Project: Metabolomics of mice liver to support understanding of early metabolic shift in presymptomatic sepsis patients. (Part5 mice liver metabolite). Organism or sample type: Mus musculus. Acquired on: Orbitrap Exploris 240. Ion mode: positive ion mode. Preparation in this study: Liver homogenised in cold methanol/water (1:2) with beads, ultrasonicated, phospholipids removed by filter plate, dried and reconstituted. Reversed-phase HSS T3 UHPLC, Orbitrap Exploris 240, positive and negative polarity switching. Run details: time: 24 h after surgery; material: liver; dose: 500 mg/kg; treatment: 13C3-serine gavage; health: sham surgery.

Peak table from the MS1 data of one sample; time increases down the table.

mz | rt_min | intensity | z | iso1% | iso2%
688.420 | 11.31 | 3.0e5 | 1 | 48 | -
684.297 | 11.31 | 1.2e5 | - | - | -
280.263 | 11.32 | 2.4e5 | - | - | -
448.336 | 11.32 | 1.0e5 | - | - | -
564.359 | 11.33 | 9.2e4 | - | - | -
644.395 | 11.34 | 2.8e5 | 1 | 39 | -
349.237 | 11.34 | 1.6e5 | - | - | -
426.324 | 11.34 | 1.6e5 | 2 | 44 | -
601.373 | 11.34 | 1.3e5 | - | - | -
479.371 | 11.34 | 9.8e4 | - | - | -
600.368 | 11.35 | 1.8e5 | - | - | -
790.589 | 11.35 | 1.5e5 | - | - | -
834.614 | 11.35 | 1.2e5 | - | - | -
452.358 | 11.35 | 1.1e5 | - | - | -
377.326 | 11.36 | 1.0e5 | - | - | -
404.311 | 11.37 | 1.0e5 | - | - | -
746.563 | 11.40 | 3.3e5 | 1 | 38 | -
350.327 | 11.40 | 1.6e5 | - | - | -
698.264 | 11.45 | 8.8e5 | - | - | -
658.510 | 11.46 | 6.6e5 | 1 | 37 | -
683.293 | 11.46 | 6.4e5 | - | - | -
702.536 | 11.46 | 4.4e5 | 1 | 40 | -
554.410 | 11.46 | 1.7e5 | - | - | -
355.285 | 11.46 | 1.1e5 | - | - | -
377.266 | 11.46 | 1.1e5 | - | - | -
548.452 | 11.49 | 2.0e5 | - | - | -
614.484 | 11.50 | 7.8e5 | 1 | 38 | -
553.407 | 11.50 | 5.0e5 | - | - | -
905.593 | 11.51 | 9.4e4 | - | - | -
570.458 | 11.55 | 9.3e5 | 1 | 33 | -
699.267 | 11.56 | 3.0e5 | 1 | 38 | -
691.350 | 11.56 | 1.2e5 | - | - | -
526.431 | 11.57 | 9.1e5 | 1 | 34 | -
573.358 | 11.57 | 9.3e4 | - | - | -
522.355 | 11.60 | 1.3e5 | - | - | -
482.405 | 11.62 | 8.4e5 | 1 | 27 | -
438.379 | 11.63 | 6.0e5 | - | - | -
371.363 | 11.63 | 2.7e5 | 1 | 26 | -
660.308 | 11.64 | 8.7e5 | - | - | -
277.214 | 11.64 | 1.4e5 | - | - | -
255.232 | 11.66 | 4.4e5 | 1 | 25 | -
394.353 | 11.66 | 2.6e5 | - | - | -
272.258 | 11.66 | 2.0e5 | - | - | -
521.773 | 11.66 | 1.5e5 | - | - | -
237.221 | 11.66 | 1.5e5 | - | - | -
377.326 | 11.66 | 1.4e5 | - | - | -
281.912 | 11.66 | 9.7e4 | - | - | -
790.589 | 11.67 | 1.3e5 | - | - | -
339.251 | 11.68 | 1.2e5 | - | - | -
315.253 | 11.69 | 4.8e5 | 1 | 21 | -
340.358 | 11.69 | 1.8e5 | - | - | -
284.331 | 11.70 | 1.1e5 | - | - | -
747.566 | 11.70 | 1.1e5 | - | - | -
393.298 | 11.71 | 2.7e5 | - | - | -
388.342 | 11.72 | 1.1e5 | - | - | -
270.315 | 11.74 | 1.5e5 | - | - | -
402.358 | 11.74 | 1.0e5 | - | - | -
371.316 | 11.75 | 1.1e6 | 1 | 27 | -
554.176 | 11.75 | 5.5e5 | 1 | 50 | 29
371.101 | 11.75 | 3.4e5 | 1 | 31 | -
537.150 | 11.75 | 1.3e5 | - | - | -
449.360 | 11.75 | 1.0e5 | - | - | -
587.868 | 11.81 | 1.0e5 | - | - | -
311.164 | 11.81 | 1.0e5 | - | - | -
503.822 | 11.82 | 1.0e6 | - | - | -
614.484 | 11.82 | 7.1e5 | 1 | 36 | -
294.920 | 11.82 | 5.8e5 | - | - | -
471.796 | 11.82 | 5.5e5 | - | - | -
470.811 | 11.82 | 4.6e5 | - | - | -
507.793 | 11.82 | 3.7e5 | - | - | -
521.772 | 11.82 | 3.6e5 | - | - | -
427.378 | 11.82 | 2.6e5 | - | - | -
444.405 | 11.82 | 1.0e5 | - | - | -
369.384 | 11.83 | 2.5e5 | - | - | -
430.389 | 11.84 | 7.0e5 | 1 | 28 | -
441.298 | 11.85 | 1.2e5 | - | - | -
730.531 | 11.86 | 1.5e5 | - | - | -
271.206 | 11.86 | 1.3e5 | - | - | -
609.380 | 11.86 | 1.0e5 | - | - | -
570.458 | 11.87 | 8.2e5 | 1 | 36 | -
649.303 | 11.87 | 9.5e4 | - | - | -
526.431 | 11.90 | 8.8e5 | 1 | 30 | -
189.112 | 11.90 | 9.8e4 | - | - | -
257.248 | 11.90 | 9.4e4 | - | - | -
99.044 | 11.91 | 9.8e4 | - | - | -
377.229 | 11.92 | 2.2e5 | - | - | -
348.274 | 11.92 | 9.2e4 | - | - | -
804.490 | 11.93 | 1.1e5 | - | - | -
686.505 | 11.94 | 1.8e5 | 1 | 46 | -
482.405 | 11.95 | 7.6e5 | - | - | -
642.479 | 11.95 | 2.4e5 | 1 | 41 | -
270.279 | 11.95 | 1.4e5 | - | - | -
470.812 | 11.95 | 1.1e5 | - | - | -
200.164 | 11.97 | 9.5e4 | - | - | -
300.290 | 11.98 | 4.2e5 | 1 | 20 | -
271.206 | 11.98 | 1.1e5 | - | - | -
388.394 | 12.00 | 3.0e5 | 1 | 24 | -
598.453 | 12.01 | 3.2e5 | - | - | -
533.280 | 12.02 | 1.5e5 | - | - | -
513.322 | 12.04 | 1.0e5 | - | - | -
